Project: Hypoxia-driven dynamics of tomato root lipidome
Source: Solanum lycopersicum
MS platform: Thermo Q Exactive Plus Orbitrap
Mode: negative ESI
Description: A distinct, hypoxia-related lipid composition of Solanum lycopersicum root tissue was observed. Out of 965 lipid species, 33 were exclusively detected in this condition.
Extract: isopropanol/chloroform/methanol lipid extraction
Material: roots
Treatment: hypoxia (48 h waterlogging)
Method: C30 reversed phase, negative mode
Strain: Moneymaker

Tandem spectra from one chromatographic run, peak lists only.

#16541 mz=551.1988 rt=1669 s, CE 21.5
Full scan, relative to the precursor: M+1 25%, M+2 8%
68.994 11
112.984 100

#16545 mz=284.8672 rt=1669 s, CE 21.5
158.890 12
252.877 100

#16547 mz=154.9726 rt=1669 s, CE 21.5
58.990 12
60.986 28
68.994 19
111.044 5
111.080 5
112.984 100

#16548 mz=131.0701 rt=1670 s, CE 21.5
63.084 10
69.033 10
85.064 36
87.044 100
99.924 14
113.023 11
113.925 31
131.070 71

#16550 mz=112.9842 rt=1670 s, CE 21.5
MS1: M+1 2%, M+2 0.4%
68.994 100
112.984 10

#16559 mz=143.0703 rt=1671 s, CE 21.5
59.935 7
61.987 10
64.011 6
68.953 100
68.957 91
76.110 8
99.044 7
113.925 17
143.071 13

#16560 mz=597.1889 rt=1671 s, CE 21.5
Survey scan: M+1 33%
95.992 4
100.932 17
112.984 9
115.919 49
158.974 100
161.845 3
165.944 3
200.100 4
261.980 5
562.175 5

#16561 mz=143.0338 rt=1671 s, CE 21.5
61.987 34
70.940 45
70.944 100
113.925 38
143.033 31

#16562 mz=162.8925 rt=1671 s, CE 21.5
100.040 2
118.992 5
119.049 7
162.893 100

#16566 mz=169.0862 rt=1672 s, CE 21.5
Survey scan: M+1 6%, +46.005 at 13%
71.049 9
97.065 7
123.080 5
125.059 11
125.096 100
126.099 4
134.864 6
141.091 4
169.086 36

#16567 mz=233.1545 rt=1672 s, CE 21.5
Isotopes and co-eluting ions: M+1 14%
97.064 2
112.984 3
138.999 10
159.064 3
176.942 1
188.941 4
200.864 2
200.938 3
201.939 3
233.153 100

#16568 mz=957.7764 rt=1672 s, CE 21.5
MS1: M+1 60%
71.098 100
245.973 23
353.342 30
376.215 23

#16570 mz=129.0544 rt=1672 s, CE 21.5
61.987 33
65.926 17
70.894 100
85.028 97
99.925 24
101.023 40

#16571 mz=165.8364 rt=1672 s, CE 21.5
149.008 5
150.008 3
165.837 100

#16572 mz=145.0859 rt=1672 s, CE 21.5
70.924 6
70.928 9
83.049 26
99.080 12
99.924 5
100.932 32
101.059 32
115.919 100
116.919 9
145.086 21

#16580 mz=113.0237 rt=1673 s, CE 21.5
68.994 100

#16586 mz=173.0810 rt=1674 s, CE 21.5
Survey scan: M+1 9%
59.012 6
99.924 3
111.080 62
112.083 3
112.984 4
127.111 3
129.054 4
129.091 6
129.878 12
155.071 3
156.893 2
173.081 100

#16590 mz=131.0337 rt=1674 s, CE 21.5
77.107 9
85.064 33
87.044 100
113.925 35
131.034 56

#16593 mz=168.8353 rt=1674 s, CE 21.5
70.990 11
71.049 7
83.049 4
97.064 6
123.080 4
125.059 8
125.096 100
134.864 4
168.835 88

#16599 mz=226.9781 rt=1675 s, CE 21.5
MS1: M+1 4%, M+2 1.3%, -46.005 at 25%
68.994 8
69.889 4
112.984 100

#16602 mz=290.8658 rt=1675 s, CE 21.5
112.984 5
164.888 13
258.876 100
290.866 4

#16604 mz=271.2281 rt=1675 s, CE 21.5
59.012 3
68.994 2
112.984 64
224.880 3
238.868 2
271.228 100

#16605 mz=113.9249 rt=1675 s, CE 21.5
57.033 5
59.049 5
68.994 100
69.998 93
97.930 3
113.925 30

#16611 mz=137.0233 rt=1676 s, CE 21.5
93.033 81
93.045 11
108.020 27
108.898 11
137.023 100

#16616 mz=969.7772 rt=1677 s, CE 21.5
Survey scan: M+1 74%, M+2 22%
367.359 100
450.935 32
556.753 30
623.984 29
960.213 32

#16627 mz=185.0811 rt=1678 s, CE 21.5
70.887 16
70.891 8
73.971 3
94.083 3
97.065 9
105.098 4
123.080 5
125.096 22
127.888 6
138.889 8
139.888 4
140.899 58
141.055 3
141.091 63
147.850 3
156.894 100
167.070 5
185.081 37

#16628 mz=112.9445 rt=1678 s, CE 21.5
68.994 100

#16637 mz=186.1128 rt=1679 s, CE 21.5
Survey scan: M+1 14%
57.974 2
115.919 2
125.096 62
141.904 2
142.897 15
158.892 25
186.113 100

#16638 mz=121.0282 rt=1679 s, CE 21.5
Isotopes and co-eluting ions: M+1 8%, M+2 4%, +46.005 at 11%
80.002 2
94.028 5
121.028 100

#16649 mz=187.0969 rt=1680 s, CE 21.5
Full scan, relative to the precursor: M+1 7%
57.974 2
59.012 2
69.011 21
99.924 2
115.919 2
125.096 48
126.099 2
142.897 14
143.070 2
143.898 13
158.892 19
159.893 26
169.086 2
187.097 100

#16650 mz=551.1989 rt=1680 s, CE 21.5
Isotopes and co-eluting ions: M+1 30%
68.994 12
112.984 100

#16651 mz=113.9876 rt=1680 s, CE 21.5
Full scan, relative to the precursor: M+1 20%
59.049 5
68.994 100
69.998 92
113.988 18

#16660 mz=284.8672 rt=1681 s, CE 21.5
112.984 6
158.890 11
252.877 100
284.867 5

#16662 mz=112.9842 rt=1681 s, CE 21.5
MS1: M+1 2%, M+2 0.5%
68.994 100
112.984 9

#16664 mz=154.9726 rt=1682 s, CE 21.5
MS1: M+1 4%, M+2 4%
58.990 11
60.986 27
68.994 18
112.984 100

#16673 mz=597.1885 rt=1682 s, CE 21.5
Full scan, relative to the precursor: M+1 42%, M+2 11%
87.044 3
100.932 18
112.985 15
115.919 43
158.974 100

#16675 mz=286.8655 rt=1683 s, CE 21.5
69.077 3
112.984 18
160.888 6
254.875 100
262.037 4

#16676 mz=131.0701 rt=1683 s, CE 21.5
58.084 9
85.064 40
87.044 100
99.925 15
113.023 14
113.925 36
131.070 72

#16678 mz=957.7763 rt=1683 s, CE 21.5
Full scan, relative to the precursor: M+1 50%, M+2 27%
70.150 58
70.154 100
89.509 17
177.844 18
199.644 19
245.991 17
459.750 24

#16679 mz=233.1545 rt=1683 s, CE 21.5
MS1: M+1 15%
71.097 3
91.090 1
97.064 2
111.108 1
112.984 7
138.817 1
138.999 17
143.103 1
145.922 1
157.883 2
159.064 4
188.942 6
200.865 1
200.900 1
200.938 5
201.939 3
233.153 100

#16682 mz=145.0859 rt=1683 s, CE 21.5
70.927 13
83.049 26
99.080 12
99.924 4
100.932 39
101.059 26
101.932 5
115.919 100
116.920 9
116.927 3
145.086 23

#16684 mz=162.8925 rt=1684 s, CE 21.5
72.882 1
118.992 3
119.049 4
119.157 1
162.893 100

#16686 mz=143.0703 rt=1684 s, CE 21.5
61.987 37
98.938 43
99.044 47
113.925 100
143.071 78

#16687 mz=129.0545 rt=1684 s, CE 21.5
61.987 41
85.028 100
99.924 20
101.023 43
101.981 17
129.055 45

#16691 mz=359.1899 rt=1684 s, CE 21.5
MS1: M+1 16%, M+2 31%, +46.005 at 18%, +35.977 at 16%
51.663 6
69.231 100
69.235 20
86.698 5
91.020 11
97.266 11
112.984 11
139.239 7
216.302 6

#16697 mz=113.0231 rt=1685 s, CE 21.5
68.994 100

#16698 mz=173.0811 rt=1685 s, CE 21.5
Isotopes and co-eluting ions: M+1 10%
59.012 5
61.987 2
78.953 4
111.080 69
112.084 2
112.984 7
127.112 4
128.880 3
129.054 3
129.091 8
129.878 19
173.081 100

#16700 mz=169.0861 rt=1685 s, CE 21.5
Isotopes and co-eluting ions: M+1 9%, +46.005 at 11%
69.033 4
71.012 3
71.049 9
97.064 10
123.080 5
125.060 12
125.096 100
134.864 13
169.086 51

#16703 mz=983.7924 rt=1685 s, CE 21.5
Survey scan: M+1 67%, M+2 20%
343.845 82
381.370 88
748.832 78
831.378 100

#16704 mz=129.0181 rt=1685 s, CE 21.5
61.987 33
85.028 100
101.023 36
129.018 66

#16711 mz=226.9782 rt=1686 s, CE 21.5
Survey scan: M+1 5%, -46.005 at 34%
68.994 8
69.889 4
112.984 100

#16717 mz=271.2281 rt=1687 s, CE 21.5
68.994 2
112.984 61
224.878 4
238.869 3
271.228 100

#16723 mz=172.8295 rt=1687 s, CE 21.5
59.012 5
70.989 4
70.993 9
78.953 5
111.044 3
111.080 89
112.984 11
127.111 5
128.880 5
129.054 5
129.091 7
129.878 10
156.893 3
172.830 100

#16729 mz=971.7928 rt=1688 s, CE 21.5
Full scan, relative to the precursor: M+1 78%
115.051 39
367.359 100
545.939 43
814.155 50
888.611 46

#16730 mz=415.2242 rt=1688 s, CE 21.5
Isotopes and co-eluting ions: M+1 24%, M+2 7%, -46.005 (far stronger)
54.032 12
58.658 14
70.273 100
72.354 14
76.506 15
85.836 15
90.483 12
144.539 13
321.590 15

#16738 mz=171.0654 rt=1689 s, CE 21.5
74.960 15
76.956 25
83.049 8
109.064 16
111.080 11
112.984 49
127.075 100
127.111 16
171.065 43

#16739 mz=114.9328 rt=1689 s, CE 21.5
68.994 67
71.049 7
82.903 4
87.961 5
97.930 10
99.924 52
114.933 100

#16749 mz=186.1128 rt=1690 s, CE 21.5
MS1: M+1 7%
57.974 2
125.096 65
127.888 3
139.887 2
142.094 3
142.897 17
158.892 25
186.113 100

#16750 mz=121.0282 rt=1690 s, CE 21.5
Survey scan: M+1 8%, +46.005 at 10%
54.104 3
66.840 2
69.788 29
75.772 2
94.028 5
95.828 2
95.843 2
121.028 100

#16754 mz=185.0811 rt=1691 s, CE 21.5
70.886 13
70.890 6
97.064 3
113.096 4
123.080 7
125.096 16
127.888 3
138.890 4
140.867 3
140.899 70
141.055 3
141.091 50
156.894 100
167.071 4
185.081 39

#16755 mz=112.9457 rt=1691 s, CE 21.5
68.994 100

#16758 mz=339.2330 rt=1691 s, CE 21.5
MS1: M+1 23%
163.112 4
339.233 100

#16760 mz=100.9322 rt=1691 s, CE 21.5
57.033 2
69.010 32
69.014 8
100.932 100

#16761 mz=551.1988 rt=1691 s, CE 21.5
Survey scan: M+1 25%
68.994 10
112.984 100

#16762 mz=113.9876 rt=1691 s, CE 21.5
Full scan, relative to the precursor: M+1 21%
59.049 6
68.994 100
69.998 84
97.930 5
113.988 15

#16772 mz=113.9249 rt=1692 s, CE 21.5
57.033 3
59.049 5
68.994 100
69.998 92
97.930 4
113.925 31

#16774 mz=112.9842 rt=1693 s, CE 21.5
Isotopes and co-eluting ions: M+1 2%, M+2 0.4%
68.994 100
112.984 9

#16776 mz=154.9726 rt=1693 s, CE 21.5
58.990 11
60.986 28
68.994 19
112.984 100
154.973 3

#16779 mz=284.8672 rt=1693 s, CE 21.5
112.984 10
158.890 12
252.877 100
284.867 4

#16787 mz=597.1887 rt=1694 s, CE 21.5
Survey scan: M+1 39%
53.984 4
70.972 3
100.932 17
112.984 14
115.919 53
134.843 4
146.023 3
158.975 100
201.009 4

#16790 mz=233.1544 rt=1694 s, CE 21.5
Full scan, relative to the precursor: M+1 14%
70.942 6
73.930 1
83.048 1
97.064 1
108.865 1
112.984 6
138.999 16
144.951 1
159.064 3
159.893 2
176.941 1
188.941 5
200.865 2
200.937 3
201.864 2
201.940 5
233.153 100

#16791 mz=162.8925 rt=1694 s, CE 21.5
63.049 1
81.005 1
118.991 2
119.049 7
135.008 1
141.936 1
162.893 100

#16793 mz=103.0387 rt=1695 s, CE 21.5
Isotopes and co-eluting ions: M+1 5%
57.033 100
59.049 35
61.987 17
93.993 8
103.039 43

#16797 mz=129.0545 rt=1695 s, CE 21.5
61.987 49
85.028 100
91.860 19
99.925 25
101.023 51
119.859 19
129.054 34
